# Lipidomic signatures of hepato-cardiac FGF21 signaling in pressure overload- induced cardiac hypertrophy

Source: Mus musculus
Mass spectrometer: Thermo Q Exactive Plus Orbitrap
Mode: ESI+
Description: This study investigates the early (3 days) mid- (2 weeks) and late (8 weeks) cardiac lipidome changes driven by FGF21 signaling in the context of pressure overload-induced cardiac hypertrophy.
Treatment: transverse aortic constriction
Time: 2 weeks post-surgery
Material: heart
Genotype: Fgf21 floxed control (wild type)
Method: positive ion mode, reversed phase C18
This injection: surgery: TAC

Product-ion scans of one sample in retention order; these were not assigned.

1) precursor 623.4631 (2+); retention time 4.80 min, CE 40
LARGE, > 20 % | 91.0547,95.0859,102.0916,123.1169,140.1430,145.0491,202.1068,283.2618,340.3201,495.3412

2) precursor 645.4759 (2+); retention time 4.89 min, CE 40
LARGE, > 20 % | 102.0916,340.3197,645.4764
SMALL, ≤ 20 % | 123.1167,145.0492,202.1068,283.2622,284.1843,285.1808,1106.7837

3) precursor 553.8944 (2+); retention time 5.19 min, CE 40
LARGE, > 20 % | 81.0705,84.0813,102.0917,123.1169,145.0493,202.1071,283.2621,340.3201,553.8940
SMALL, ≤ 20 % | 685.3896

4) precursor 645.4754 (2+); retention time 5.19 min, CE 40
LARGE, > 20 % | 102.0916,283.2619,340.3203,645.4752
SMALL, ≤ 20 % | 123.1168,145.0497,184.1693,202.1069,285.1805,494.8785

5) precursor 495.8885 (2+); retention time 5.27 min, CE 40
LARGE, > 20 % | 81.0704,84.0814,102.0918,123.1170,202.1072,311.2938,368.3513,495.8878
SMALL, ≤ 20 % | 140.1430,145.0493

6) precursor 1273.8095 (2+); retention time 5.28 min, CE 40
LARGE, > 20 % | 184.0731,502.3296,550.3280,1134.1849,1273.8250,1998.2604
SMALL, ≤ 20 % | 198.0885,551.3312,830.5623,951.0556

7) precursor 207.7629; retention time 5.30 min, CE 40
LARGE, > 20 % | 149.0591,163.0529,173.8175

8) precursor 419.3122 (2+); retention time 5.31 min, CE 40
LARGE, > 20 % | 81.0704,84.0813,99.0443,102.0915,123.1170,159.0648,216.1222,283.2622,340.3194,419.3121

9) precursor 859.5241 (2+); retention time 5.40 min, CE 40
LARGE, > 20 % | 124.9998,163.0147,184.0728,502.3275,550.3276,551.3333
SMALL, ≤ 20 % | 503.3329,887.4812,1167.7224,1168.7290

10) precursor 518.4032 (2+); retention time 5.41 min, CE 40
LARGE, > 20 % | 84.0813,102.0916,311.2934,368.3517,518.4031
SMALL, ≤ 20 % | 81.0704,123.1170,145.0487,202.1065,585.3758

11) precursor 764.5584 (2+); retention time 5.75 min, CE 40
LARGE, > 20 % | 184.0730,575.5024
SMALL, ≤ 20 % | 109.1013,123.1167,124.9998,313.2749,623.4973,764.5576

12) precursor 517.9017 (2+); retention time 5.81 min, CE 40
LARGE, > 20 % | 81.0705,84.0814,102.0917,123.1168,202.1070,311.2936,368.3516,517.9008
SMALL, ≤ 20 % | 145.0495,184.1691

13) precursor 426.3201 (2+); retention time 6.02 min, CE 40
LARGE, > 20 % | 81.0704,84.0814,102.0916,123.1170,145.0496,202.1070,311.2929,326.2685,426.3220
SMALL, ≤ 20 % | 368.3533

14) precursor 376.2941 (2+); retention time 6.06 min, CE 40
LARGE, > 20 % | 73.0291,81.0704,102.0916,123.1168,130.0862,283.2616,340.3195,376.2942
SMALL, ≤ 20 % | 84.0813,540.4256

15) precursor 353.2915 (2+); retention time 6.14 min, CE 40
LARGE, > 20 % | 202.1066,283.2623,312.2528,312.7536
SMALL, ≤ 20 % | 58.0658,81.0704,84.0812,102.0915,123.1171,145.0498

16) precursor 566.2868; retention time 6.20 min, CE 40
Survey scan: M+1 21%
LARGE, > 20 % | 102.0552
SMALL, ≤ 20 % | 58.0659,88.1126

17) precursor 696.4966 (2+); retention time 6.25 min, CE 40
LARGE, > 20 % | 336.2279,361.2726,696.4869
SMALL, ≤ 20 % | 102.0917,119.0855,123.1168,145.0494,202.1065,283.2635,340.3208

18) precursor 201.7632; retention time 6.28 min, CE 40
LARGE, > 20 % | 52.2631,57.4369,60.4178,81.7327,84.0809,94.3718,96.5887

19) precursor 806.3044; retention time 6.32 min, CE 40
LARGE, > 20 % | 86.0969,184.0729
SMALL, ≤ 20 % | 60.0816,71.0736,98.9845,104.1073,124.9998

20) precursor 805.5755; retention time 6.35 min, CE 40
LARGE, > 20 % | 184.0731,378.6781,485.6683,608.5134,629.5436

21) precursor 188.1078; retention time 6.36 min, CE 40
LARGE, > 20 % | 55.4944,93.3274,94.8229,123.5521,126.8626,142.1114,179.2902

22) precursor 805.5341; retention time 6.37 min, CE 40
LARGE, > 20 % | 86.0970,124.9998,184.0730
SMALL, ≤ 20 % | 56.0388,60.0815,71.0736,185.0769,379.0618,632.8074

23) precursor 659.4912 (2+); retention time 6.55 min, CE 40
LARGE, > 20 % | 102.0916,368.3514,659.4915
SMALL, ≤ 20 % | 95.0859,123.1169,145.0495,202.1076,311.2937,868.5452,1134.8031

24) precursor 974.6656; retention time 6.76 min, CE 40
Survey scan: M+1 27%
LARGE, > 20 % | 88.1125
SMALL, ≤ 20 % | 627.5315

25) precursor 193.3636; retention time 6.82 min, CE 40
LARGE, > 20 % | 59.8160,63.3507,69.9383,90.5821,132.1140

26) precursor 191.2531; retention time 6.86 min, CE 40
LARGE, > 20 % | 61.7129,65.1461,66.9336,94.2086,95.2642,124.0540,138.3067,149.0233,162.4593

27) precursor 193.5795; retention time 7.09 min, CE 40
LARGE, > 20 % | 58.0758,58.3293,68.8975,110.3384,116.2279,135.0444

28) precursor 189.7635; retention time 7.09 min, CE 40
LARGE, > 20 % | 90.8229,96.5875,101.0541,166.3500,170.4966

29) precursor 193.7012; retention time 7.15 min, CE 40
LARGE, > 20 % | 58.0658,86.8818,135.0437,149.0604
SMALL, ≤ 20 % | 103.9351,146.0189

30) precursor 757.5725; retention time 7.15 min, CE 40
LARGE, > 20 % | 86.0972,114.8930,155.8033,178.2059,184.0733,216.1151,368.9767,403.8920,698.0298

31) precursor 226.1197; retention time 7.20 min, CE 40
LARGE, > 20 % | 67.0549,83.0860,86.0969,99.9634,124.9998,184.0730,198.0031

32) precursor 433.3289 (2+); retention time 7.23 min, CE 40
LARGE, > 20 % | 81.0703,84.0813,102.0918,123.1169,159.0650,216.1229,311.2926,326.2683,368.3507,433.3285

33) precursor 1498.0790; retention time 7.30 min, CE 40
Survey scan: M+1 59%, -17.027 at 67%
LARGE, > 20 % | 124.9998,184.0730,758.5680
SMALL, ≤ 20 % | 104.1073

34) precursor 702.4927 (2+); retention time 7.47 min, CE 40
LARGE, > 20 % | 102.0917,123.1169,184.0730,202.1068,216.1225,283.2621,340.3201,702.4911
SMALL, ≤ 20 % | 124.9999,145.0492

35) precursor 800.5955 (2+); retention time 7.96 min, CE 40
LARGE, > 20 % | 124.9998,184.0731,185.0767,186.0775
SMALL, ≤ 20 % | 120.9657,127.0036,187.0805,202.1064,659.5065,757.4820

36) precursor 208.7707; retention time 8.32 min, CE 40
LARGE, > 20 % | 50.3539,50.9583,54.7957,60.1709,69.2940,92.4800,110.4178,135.5488

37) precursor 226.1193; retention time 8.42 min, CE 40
LARGE, > 20 % | 86.0969,124.9996,184.0738,226.1197

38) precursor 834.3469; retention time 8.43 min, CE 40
LARGE, > 20 % | 86.0969,184.0730
SMALL, ≤ 20 % | 60.0816,71.0736,98.9845,104.1071,124.9998

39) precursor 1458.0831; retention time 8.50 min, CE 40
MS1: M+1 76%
LARGE, > 20 % | 184.0730,734.5688
SMALL, ≤ 20 % | 104.1070,124.9998

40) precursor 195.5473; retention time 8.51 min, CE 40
LARGE, > 20 % | 73.9702,89.0602,89.9527,121.1010,175.9506,178.1236

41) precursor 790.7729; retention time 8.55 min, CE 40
LARGE, > 20 % | 86.0969,124.9998,184.0730
SMALL, ≤ 20 % | 60.0816,71.0737,91.0547,98.9846,104.1074,185.0776,649.5170

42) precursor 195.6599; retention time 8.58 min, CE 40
LARGE, > 20 % | 70.8813,81.9877,96.0676,136.0754

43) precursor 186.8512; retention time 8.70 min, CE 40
LARGE, > 20 % | 76.0949,88.0223,107.0686,116.9522,118.9675

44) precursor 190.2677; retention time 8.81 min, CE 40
LARGE, > 20 % | 66.8239,69.3983,71.2139,80.5163,83.7616,90.1888,138.3971,146.0571

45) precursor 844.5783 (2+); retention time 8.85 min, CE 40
LARGE, > 20 % | 184.0729,202.1070,283.2616,340.3199,844.5762
SMALL, ≤ 20 % | 123.1168,124.9991,145.0491,159.0644,216.1223

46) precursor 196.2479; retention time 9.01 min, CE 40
LARGE, > 20 % | 81.9376,136.0752,153.0568,178.1217,184.7829

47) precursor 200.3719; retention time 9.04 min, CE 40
LARGE, > 20 % | 62.9219,115.0790,184.1243

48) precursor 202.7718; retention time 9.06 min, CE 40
LARGE, > 20 % | 70.3271,77.0917,107.4558,110.4258,142.3216,172.9584

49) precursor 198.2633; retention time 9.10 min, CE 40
LARGE, > 20 % | 72.9808,123.0802

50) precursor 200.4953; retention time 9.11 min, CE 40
LARGE, > 20 % | 55.7565,62.7071,66.8352,69.6347,79.1793,87.4866,99.0069,157.6415

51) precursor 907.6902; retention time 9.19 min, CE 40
LARGE, > 20 % | 116.1435
SMALL, ≤ 20 % | 72.0812,74.0971,651.5339

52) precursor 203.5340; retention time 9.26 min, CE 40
LARGE, > 20 % | 71.2494,139.7855,146.6820,153.4345,161.4821,166.4141

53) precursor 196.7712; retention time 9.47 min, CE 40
LARGE, > 20 % | 95.9026,120.9138,121.1016,153.1384,163.8852

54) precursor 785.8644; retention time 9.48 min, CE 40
LARGE, > 20 % | 86.0969,184.0730
SMALL, ≤ 20 % | 60.0816,71.0737,98.9845,104.1072,124.9998

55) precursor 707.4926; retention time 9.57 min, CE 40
LARGE, > 20 % | 57.0706,65.9268,86.0970,184.0734,263.3055,327.0773,428.1929,439.2003,495.2664

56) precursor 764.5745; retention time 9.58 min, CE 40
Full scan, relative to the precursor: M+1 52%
LARGE, > 20 % | 102.1280
SMALL, ≤ 20 % | 60.0816,85.1018

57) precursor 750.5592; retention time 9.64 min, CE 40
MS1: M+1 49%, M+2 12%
LARGE, > 20 % | 88.1126

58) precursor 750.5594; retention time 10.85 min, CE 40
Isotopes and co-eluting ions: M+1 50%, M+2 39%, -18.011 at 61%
LARGE, > 20 % | 88.1126
SMALL, ≤ 20 % | 184.0733,185.0768,186.0777

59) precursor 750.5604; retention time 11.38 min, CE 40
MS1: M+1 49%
LARGE, > 20 % | 88.1126
SMALL, ≤ 20 % | 184.0732

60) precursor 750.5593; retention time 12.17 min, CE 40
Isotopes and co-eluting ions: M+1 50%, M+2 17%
LARGE, > 20 % | 88.1126
SMALL, ≤ 20 % | 67.0549,609.5596
